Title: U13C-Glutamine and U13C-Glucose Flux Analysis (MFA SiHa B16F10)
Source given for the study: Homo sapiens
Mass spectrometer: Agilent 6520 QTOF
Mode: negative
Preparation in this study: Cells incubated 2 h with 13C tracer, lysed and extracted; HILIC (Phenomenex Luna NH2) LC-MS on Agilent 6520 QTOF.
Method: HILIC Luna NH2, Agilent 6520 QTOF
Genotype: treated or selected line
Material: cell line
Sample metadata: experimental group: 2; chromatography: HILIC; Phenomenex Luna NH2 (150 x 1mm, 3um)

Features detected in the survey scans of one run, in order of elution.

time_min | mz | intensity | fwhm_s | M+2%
19.07 | 447.276 | 1.1e3 | 10 | -
19.08 | 188.903 | 3.2e3 | 113 | -
19.08 | 248.972 | 3.0e3 | 96 | -
19.08 | 236.864 | 2.4e3 | 27 | -
19.08 | 177.038 | 1.5e3 | 76 | -
19.08 | 294.882 | 1.5e3 | 7 | -
19.10 | 117.929 | 1.1e3 | 11 | -
19.12 | 285.047 | 1.2e3 | 13 | -
19.12 | 190.899 | 1.2e3 | 105 | -
19.13 | 196.908 | 3.2e3 | 42 | -
19.13 | 195.031 | 1.2e3 | 31 | -
19.13 | 271.098 | 1.1e3 | 68 | -
19.15 | 188.935 | 2.6e3 | 79 | -
19.17 | 335.900 | 1.2e3 | 15 | -
19.18 | 141.017 | 3.4e3 | 103 | -
19.18 | 293.893 | 1.5e3 | 19 | -
19.23 | 321.065 | 2.0e3 | 20 | -
19.25 | 342.044 | 3.9e3 | 20 | 25
19.25 | 114.927 | 3.5e3 | 188 | -
19.25 | 240.051 | 1.9e3 | 23 | -
19.25 | 416.269 | 1.5e3 | 106 | -
19.27 | 214.910 | 2.3e3 | 13 | -
19.27 | 325.078 | 1.4e3 | 15 | -
19.27 | 364.030 | 1.2e3 | 20 | -
19.28 | 358.018 | 3.9e3 | 20 | -
19.30 | 305.062 | 1.3e3 | 21 | -
19.32 | 308.079 | 1.7e3 | 32 | -
19.32 | 323.073 | 1.6e3 | 22 | -
19.32 | 285.045 | 1.2e3 | 13 | -
19.33 | 176.982 | 3.3e3 | 123 | -
19.33 | 324.077 | 1.5e3 | 13 | -
19.33 | 307.074 | 1.4e3 | 33 | -
19.35 | 322.069 | 2.5e3 | 16 | -
19.35 | 380.000 | 2.0e3 | 17 | -
19.35 | 308.837 | 1.6e3 | 48 | -
19.35 | 286.911 | 1.3e3 | 36 | -
19.35 | 390.252 | 1.1e3 | 49 | -
19.37 | 293.889 | 1.4e3 | 9 | -
19.37 | 360.023 | 1.2e3 | 18 | -
19.42 | 249.017 | 1.4e3 | 11 | -
19.43 | 236.865 | 2.1e3 | 81 | -
19.45 | 248.870 | 2.8e3 | 105 | -
19.47 | 247.051 | 1.2e3 | 32 | -
19.47 | 134.934 | 1.2e3 | 50 | -
19.48 | 236.863 | 2.2e3 | 9 | -
19.52 | 146.029 | 1.3e3 | 77 | -
19.53 | 254.889 | 2.2e3 | 8 | -
19.53 | 216.920 | 1.2e3 | 23 | -
19.55 | 230.860 | 1.7e3 | 105 | -
19.55 | 276.862 | 1.3e3 | 42 | -
19.55 | 459.307 | 1.1e3 | 26 | -
19.57 | 273.883 | 1.9e3 | 62 | -
19.57 | 192.952 | 1.9e3 | 59 | -
19.57 | 332.858 | 1.2e3 | 15 | -
19.60 | 176.925 | 2.8e3 | 23 | -
19.60 | 176.045 | 2.4e3 | 162 | -
19.60 | 140.938 | 1.8e3 | 80 | -
19.60 | 196.993 | 1.4e3 | 72 | -
19.62 | 150.942 | 2.2e3 | 62 | -
19.63 | 214.910 | 2.3e3 | 17 | -
19.63 | 473.286 | 1.2e3 | 52 | -
19.67 | 447.275 | 1.5e3 | 36 | -
19.70 | 253.021 | 1.9e3 | 49 | -
19.70 | 192.069 | 1.3e3 | 94 | -
19.72 | 433.294 | 2.5e3 | 147 | -
19.73 | 352.861 | 2.0e3 | 10 | -
19.75 | 157.123 | 1.2e3 | 129 | -
19.77 | 332.858 | 1.3e3 | 23 | -
19.77 | 195.031 | 1.1e3 | 11 | -
19.78 | 270.929 | 2.2e3 | 15 | -
19.82 | 247.054 | 1.2e3 | 10 | -
19.85 | 238.899 | 1.2e3 | 17 | -
19.87 | 253.020 | 1.8e3 | 119 | -
19.87 | 155.060 | 1.3e3 | 53 | -
19.88 | 255.234 | 1.2e3 | 47 | -
19.90 | 350.861 | 1.8e3 | 11 | -
19.92 | 249.021 | 1.4e3 | 4 | -
19.93 | 263.009 | 1.8e3 | 56 | -
19.93 | 338.895 | 1.1e3 | 19 | -
19.98 | 214.910 | 2.8e3 | 27 | -
19.98 | 216.917 | 1.2e3 | 13 | -
20.00 | 293.891 | 2.0e3 | 41 | -
20.02 | 150.941 | 1.9e3 | 173 | -
20.05 | 270.929 | 2.4e3 | 29 | -
20.07 | 254.893 | 2.3e3 | 24 | -
20.15 | 216.921 | 1.3e3 | 4 | -
20.18 | 249.019 | 1.2e3 | 11 | -
20.20 | 174.059 | 2.0e3 | 129 | -
20.23 | 489.985 | 1.2e3 | 18 | -
20.23 | 426.024 | 1.2e3 | 7 | -
20.25 | 294.891 | 2.3e3 | 12 | -
20.25 | 482.962 | 1.4e3 | 23 | 42
20.28 | 274.882 | 3.0e3 | 54 | -
20.28 | 487.977 | 2.4e3 | 22 | -
20.28 | 338.895 | 1.8e3 | 10 | -
20.28 | 449.291 | 1.8e3 | 50 | -
20.30 | 332.860 | 1.3e3 | 9 | -
20.30 | 354.854 | 1.2e3 | 14 | -
20.33 | 216.918 | 1.3e3 | 14 | -
20.33 | 271.097 | 1.2e3 | 16 | -
20.35 | 188.932 | 1.4e3 | 13 | -
20.35 | 308.841 | 1.4e3 | 10 | -
20.37 | 285.046 | 1.3e3 | 65 | -
20.37 | 548.958 | 1.2e3 | 12 | -
20.38 | 543.942 | 1.8e3 | 24 | -
20.38 | 532.983 | 1.4e3 | 23 | -
20.38 | 177.037 | 1.2e3 | 12 | -
20.43 | 527.964 | 2.2e3 | 24 | -
20.45 | 263.009 | 2.5e3 | 12 | -
20.45 | 254.961 | 1.9e3 | 10 | -
20.45 | 431.037 | 1.4e3 | 21 | -
20.45 | 447.275 | 1.2e3 | 133 | -
20.45 | 332.862 | 1.2e3 | 10 | -
20.47 | 426.021 | 2.0e3 | 22 | -
20.47 | 152.935 | 1.1e3 | 20 | -
20.48 | 254.892 | 1.8e3 | 6 | -
20.48 | 548.960 | 1.3e3 | 12 | -
20.50 | 216.915 | 1.3e3 | 10 | -
20.52 | 475.302 | 1.2e3 | 8 | -
20.55 | 249.016 | 1.2e3 | 10 | -
20.60 | 159.893 | 1.1e3 | 133 | -
20.62 | 177.039 | 1.1e3 | 9 | -
20.67 | 354.853 | 1.4e3 | 10 | -
20.67 | 216.917 | 1.2e3 | 11 | -
20.68 | 335.901 | 2.5e3 | 50 | -
20.68 | 188.937 | 1.6e3 | 26 | -
20.70 | 311.901 | 1.3e3 | 57 | -
20.70 | 196.994 | 1.2e3 | 15 | -
20.73 | 414.863 | 1.2e3 | 15 | -
20.73 | 354.848 | 1.2e3 | 10 | -
20.73 | 196.992 | 1.1e3 | 24 | -
20.73 | 440.876 | 1.1e3 | 8 | -
20.78 | 98.953 | 2.8e3 | 248 | -
20.78 | 140.938 | 1.3e3 | 43 | -
20.78 | 330.899 | 1.2e3 | 17 | -
20.78 | 216.921 | 1.2e3 | 11 | -
20.78 | 332.872 | 1.2e3 | 8 | -
20.82 | 141.016 | 2.1e3 | 88 | -
20.85 | 956.971 | 1.2e3 | 14 | -
20.87 | 176.926 | 3.2e3 | 67 | -
20.90 | 177.034 | 1.1e3 | 8 | -
20.92 | 254.900 | 2.4e3 | 30 | -
20.92 | 309.086 | 1.2e3 | 82 | -
20.93 | 214.912 | 3.2e3 | 56 | -
20.95 | 177.039 | 1.2e3 | 16 | -
20.97 | 270.931 | 1.9e3 | 12 | -
20.98 | 398.859 | 1.3e3 | 9 | -
20.98 | 188.936 | 1.3e3 | 43 | -
20.98 | 192.069 | 1.2e3 | 67 | -
20.98 | 271.881 | 1.2e3 | 59 | -
21.00 | 335.905 | 2.5e3 | 7 | -
21.02 | 233.044 | 1.9e3 | 139 | -
21.08 | 311.900 | 1.4e3 | 22 | -
21.10 | 174.059 | 1.7e3 | 65 | -
21.12 | 176.980 | 2.5e3 | 30 | -
21.13 | 395.869 | 1.6e3 | 28 | -
21.13 | 259.923 | 1.2e3 | 10 | -
21.13 | 216.918 | 1.2e3 | 28 | -
21.13 | 177.039 | 1.2e3 | 21 | -
21.17 | 214.915 | 3.0e3 | 18 | -
21.18 | 372.864 | 1.3e3 | 42 | -
21.22 | 312.985 | 1.3e3 | 34 | -
21.22 | 255.234 | 1.1e3 | 29 | -
21.23 | 260.915 | 1.2e3 | 18 | -
21.27 | 270.930 | 2.1e3 | 12 | -
21.27 | 248.870 | 1.8e3 | 29 | -
21.28 | 380.903 | 1.1e3 | 40 | -
21.30 | 330.897 | 1.5e3 | 17 | -
21.33 | 288.910 | 1.3e3 | 12 | -
21.35 | 198.907 | 1.3e3 | 23 | -
21.35 | 196.991 | 1.2e3 | 8 | -
21.38 | 175.957 | 1.1e3 | 13 | -
21.45 | 220.889 | 2.3e3 | 10 | -
21.48 | 348.857 | 1.1e3 | 10 | -
21.50 | 214.913 | 3.3e3 | 32 | -
21.50 | 176.926 | 3.2e3 | 48 | -
21.50 | 254.957 | 2.1e3 | 165 | -
21.50 | 433.295 | 1.7e3 | 104 | -
21.50 | 191.020 | 1.1e3 | 76 | -
21.57 | 212.913 | 2.1e3 | 104 | -
21.57 | 309.085 | 1.2e3 | 38 | -
21.60 | 196.992 | 1.2e3 | 60 | -
21.60 | 308.837 | 1.1e3 | 55 | -
21.63 | 312.899 | 2.5e3 | 16 | -
21.63 | 248.869 | 1.5e3 | 55 | -
21.65 | 273.883 | 2.1e3 | 283 | -
21.67 | 380.903 | 1.3e3 | 18 | -
21.68 | 330.898 | 1.5e3 | 14 | -
21.73 | 428.835 | 1.2e3 | 71 | -
21.75 | 276.881 | 1.3e3 | 41 | -
21.77 | 214.912 | 3.3e3 | 31 | -
21.77 | 350.860 | 3.2e3 | 220 | -
21.77 | 288.909 | 1.6e3 | 22 | -
21.83 | 457.834 | 1.2e3 | 14 | -
21.85 | 254.958 | 2.1e3 | 24 | -
21.85 | 253.023 | 1.3e3 | 17 | -
21.87 | 259.921 | 1.9e3 | 50 | -
21.88 | 312.895 | 2.2e3 | 25 | -
21.88 | 276.882 | 1.1e3 | 7 | -
21.90 | 248.972 | 1.3e3 | 55 | -
21.93 | 983.000 | 3.5e3 | 5 | -
21.97 | 286.912 | 3.6e3 | 117 | -
21.98 | 364.889 | 1.5e3 | 71 | -
21.98 | 216.918 | 1.3e3 | 45 | -
21.98 | 594.779 | 1.2e3 | 10 | -
21.98 | 310.089 | 1.2e3 | 42 | -
22.02 | 176.979 | 2.4e3 | 61 | -
22.02 | 458.830 | 1.2e3 | 29 | -
22.03 | 439.874 | 1.5e3 | 49 | -
22.05 | 374.855 | 1.4e3 | 52 | -
22.05 | 264.007 | 1.2e3 | 16 | -
22.05 | 198.908 | 1.2e3 | 35 | -
22.07 | 288.908 | 1.7e3 | 43 | -
22.10 | 264.009 | 1.1e3 | 32 | -
22.13 | 275.881 | 1.3e3 | 48 | -
22.15 | 330.900 | 1.2e3 | 12 | -
22.17 | 332.870 | 1.3e3 | 18 | -
22.20 | 214.915 | 3.1e3 | 14 | -
22.20 | 413.825 | 1.9e3 | 10 | -
22.22 | 195.032 | 2.1e3 | 130 | -
22.22 | 309.088 | 1.3e3 | 11 | -
22.25 | 176.928 | 3.2e3 | 15 | -
22.28 | 312.899 | 2.4e3 | 34 | -
22.33 | 295.888 | 1.1e3 | 4 | -
22.35 | 705.990 | 3.9e3 | 4 | -
22.35 | 880.021 | 3.6e3 | 4 | -
22.35 | 983.000 | 3.4e3 | 5 | -
22.35 | 1001.913 | 3.1e3 | 7 | -
22.35 | 255.233 | 1.7e3 | 11 | -
22.35 | 1030.011 | 1.7e3 | 5 | -
22.35 | 691.976 | 1.4e3 | 4 | -
22.42 | 233.044 | 1.9e3 | 31 | -
22.42 | 309.086 | 1.4e3 | 34 | -
22.42 | 432.829 | 1.4e3 | 9 | -
22.43 | 198.954 | 1.2e3 | 12 | -
22.53 | 134.972 | 2.5e3 | 436 | -
22.55 | 307.079 | 2.0e3 | 165 | -
22.55 | 356.995 | 1.2e3 | 34 | -
22.57 | 176.927 | 3.5e3 | 18 | -
22.57 | 176.896 | 3.4e3 | 7 | -
22.57 | 208.935 | 2.5e3 | 110 | -
22.57 | 191.021 | 1.4e3 | 13 | -
22.57 | 275.105 | 1.3e3 | 114 | -
22.62 | 520.848 | 1.5e3 | 31 | -
22.62 | 310.086 | 1.1e3 | 5 | -
22.63 | 122.968 | 1.2e3 | 43 | -
22.65 | 330.901 | 1.1e3 | 6 | -
22.70 | 550.768 | 1.6e3 | 73 | -
22.70 | 332.876 | 1.3e3 | 30 | -
22.73 | 318.888 | 3.7e3 | 48 | -
22.75 | 308.082 | 3.0e3 | 171 | -
22.75 | 270.931 | 1.5e3 | 8 | -
22.75 | 177.036 | 1.3e3 | 12 | -
22.77 | 195.030 | 1.8e3 | 36 | -
22.78 | 196.911 | 3.3e3 | 7 | -
22.78 | 413.854 | 2.3e3 | 17 | -
22.78 | 330.897 | 1.5e3 | 13 | -
22.78 | 191.019 | 1.2e3 | 58 | -
22.82 | 196.905 | 3.3e3 | 9 | -
22.83 | 176.979 | 2.3e3 | 31 | -
22.83 | 260.919 | 2.0e3 | 88 | -
22.87 | 332.876 | 1.4e3 | 17 | -
22.87 | 596.801 | 1.3e3 | 26 | -
22.88 | 374.855 | 1.8e3 | 126 | -
22.88 | 317.888 | 1.1e3 | 19 | -
22.90 | 176.925 | 3.1e3 | 12 | -
22.90 | 595.785 | 1.5e3 | 32 | -
22.90 | 516.797 | 1.4e3 | 7 | -
22.92 | 198.953 | 1.3e3 | 38 | -
22.93 | 276.882 | 1.5e3 | 62 | -
22.95 | 264.007 | 1.6e3 | 100 | -
22.97 | 177.035 | 1.2e3 | 8 | -
22.97 | 492.798 | 1.1e3 | 23 | -
23.00 | 212.914 | 1.5e3 | 7 | -
23.00 | 516.807 | 1.2e3 | 6 | -
23.02 | 254.957 | 2.2e3 | 63 | -
23.02 | 150.940 | 1.4e3 | 39 | -
23.03 | 195.031 | 1.8e3 | 87 | -
23.07 | 177.038 | 1.3e3 | 26 | -
23.12 | 270.931 | 1.4e3 | 13 | -
23.13 | 176.918 | 3.1e3 | 11 | -
23.13 | 332.881 | 1.3e3 | 7 | -
23.15 | 176.980 | 2.2e3 | 16 | -
23.15 | 551.809 | 1.2e3 | 9 | -
23.17 | 196.907 | 3.7e3 | 22 | -
23.18 | 520.845 | 2.3e3 | 25 | -
23.20 | 332.874 | 1.3e3 | 11 | -
23.23 | 259.920 | 2.3e3 | 13 | -
23.23 | 212.917 | 1.6e3 | 13 | -
23.25 | 492.802 | 1.2e3 | 17 | -
23.30 | 208.069 | 1.2e3 | 19 | -
23.30 | 400.862 | 1.1e3 | 39 | -
23.32 | 214.914 | 3.3e3 | 75 | -
23.33 | 478.834 | 1.4e3 | 23 | -
23.33 | 312.985 | 1.3e3 | 97 | -
23.35 | 330.847 | 1.4e3 | 30 | -
23.37 | 630.792 | 1.1e3 | 58 | -
23.38 | 176.927 | 3.4e3 | 13 | -
23.38 | 436.969 | 1.9e3 | 176 | -
23.40 | 212.913 | 1.7e3 | 16 | -
23.42 | 330.900 | 1.5e3 | 33 | -
23.42 | 348.859 | 1.3e3 | 18 | -
23.42 | 309.086 | 1.2e3 | 73 | -
23.43 | 658.786 | 1.5e3 | 13 | -
23.45 | 314.876 | 1.8e3 | 18 | -
23.45 | 332.880 | 1.5e3 | 16 | -
23.47 | 317.891 | 1.4e3 | 180 | -
23.47 | 193.051 | 1.2e3 | 13 | -
23.48 | 516.808 | 1.4e3 | 22 | -
23.50 | 216.917 | 1.2e3 | 39 | -
23.53 | 253.021 | 1.9e3 | 63 | -
23.53 | 492.801 | 1.5e3 | 22 | -
23.55 | 233.041 | 1.7e3 | 7 | -
23.57 | 400.861 | 1.3e3 | 40 | -
23.57 | 551.812 | 1.2e3 | 21 | -
23.57 | 340.894 | 1.1e3 | 56 | -
23.63 | 350.859 | 2.2e3 | 8 | -
23.63 | 478.836 | 1.4e3 | 27 | -
23.65 | 553.817 | 2.0e3 | 79 | -
23.65 | 295.889 | 1.2e3 | 30 | -
23.67 | 658.784 | 1.2e3 | 7 | -
23.68 | 551.817 | 1.4e3 | 24 | -
23.68 | 195.029 | 1.4e3 | 11 | -
23.70 | 259.921 | 3.0e3 | 118 | -
23.72 | 176.895 | 2.6e3 | 19 | -
23.72 | 356.995 | 1.5e3 | 244 | -
23.73 | 428.838 | 1.2e3 | 65 | -
23.73 | 681.792 | 1.1e3 | 212 | -
23.75 | 186.973 | 2.6e3 | 187 | -
23.75 | 260.919 | 2.2e3 | 20 | -
23.77 | 198.955 | 1.2e3 | 27 | -
23.78 | 319.888 | 1.2e3 | 98 | -
23.78 | 177.040 | 1.1e3 | 8 | -
23.80 | 195.909 | 2.9e3 | 34 | -
23.80 | 442.870 | 2.2e3 | 265 | -
23.80 | 176.980 | 1.8e3 | 24 | -
23.80 | 432.833 | 1.8e3 | 128 | -
23.80 | 516.796 | 1.4e3 | 8 | -
23.80 | 276.930 | 1.2e3 | 22 | -
23.82 | 176.927 | 3.1e3 | 19 | -
23.83 | 208.935 | 1.4e3 | 16 | -
23.87 | 596.809 | 2.5e3 | 106 | -
23.90 | 276.882 | 1.8e3 | 6 | -
23.90 | 332.884 | 1.5e3 | 18 | -
23.90 | 270.931 | 1.4e3 | 9 | -
23.92 | 260.922 | 1.8e3 | 10 | -
23.93 | 150.940 | 1.4e3 | 51 | -
23.93 | 208.933 | 1.1e3 | 5 | -
23.98 | 330.847 | 1.7e3 | 66 | -
23.98 | 330.897 | 1.5e3 | 14 | -
24.00 | 374.849 | 1.7e3 | 7 | -
24.00 | 491.801 | 1.6e3 | 176 | -
24.00 | 150.938 | 1.3e3 | 37 | -
24.03 | 208.071 | 1.2e3 | 47 | -
24.05 | 672.752 | 1.2e3 | 75 | -
24.07 | 441.872 | 2.7e3 | 250 | -
24.07 | 307.078 | 1.3e3 | 9 | -
24.07 | 700.793 | 1.3e3 | 172 | -
24.08 | 413.857 | 3.5e3 | 22 | -
24.08 | 516.808 | 1.6e3 | 37 | -
24.10 | 196.908 | 3.4e3 | 76 | -
24.10 | 380.904 | 3.0e3 | 180 | -
24.12 | 168.963 | 1.4e3 | 48 | -
24.13 | 254.958 | 2.3e3 | 24 | -
24.13 | 233.044 | 1.8e3 | 7 | -
24.15 | 577.819 | 3.8e3 | 243 | -
24.15 | 177.036 | 1.1e3 | 37 | -
24.17 | 275.106 | 1.4e3 | 86 | -
24.18 | 176.926 | 3.4e3 | 10 | -
24.18 | 212.915 | 1.6e3 | 46 | -
24.20 | 176.976 | 1.7e3 | 11 | -
24.20 | 551.816 | 1.5e3 | 9 | -
24.20 | 330.897 | 1.4e3 | 15 | -
24.23 | 208.934 | 1.6e3 | 13 | -
24.25 | 254.906 | 3.4e3 | 188 | -
24.32 | 413.860 | 3.4e3 | 9 | -
24.32 | 260.919 | 2.3e3 | 177 | -
24.32 | 332.879 | 1.7e3 | 32 | -
24.32 | 307.081 | 1.4e3 | 15 | -
24.32 | 264.006 | 1.2e3 | 7 | -
24.32 | 622.816 | 1.2e3 | 9 | -
24.35 | 195.911 | 3.0e3 | 19 | -
24.35 | 275.881 | 1.7e3 | 97 | -
24.38 | 499.842 | 2.6e3 | 225 | -
24.38 | 177.039 | 1.3e3 | 26 | -
24.38 | 307.077 | 1.2e3 | 10 | -
24.40 | 622.822 | 1.3e3 | 104 | -
24.42 | 233.045 | 2.0e3 | 18 | -
24.42 | 597.813 | 1.2e3 | 95 | -
24.42 | 761.766 | 1.1e3 | 142 | 34
24.43 | 520.847 | 3.4e3 | 210 | -
24.43 | 478.838 | 1.6e3 | 52 | -
24.45 | 198.954 | 1.2e3 | 44 | -
24.45 | 212.915 | 1.2e3 | 8 | -
24.47 | 501.839 | 2.3e3 | 220 | -
24.48 | 276.884 | 1.9e3 | 13 | -
24.48 | 285.047 | 1.5e3 | 193 | -
24.50 | 374.854 | 1.8e3 | 57 | -
24.50 | 581.812 | 1.4e3 | 75 | -
24.52 | 399.863 | 2.9e3 | 247 | -
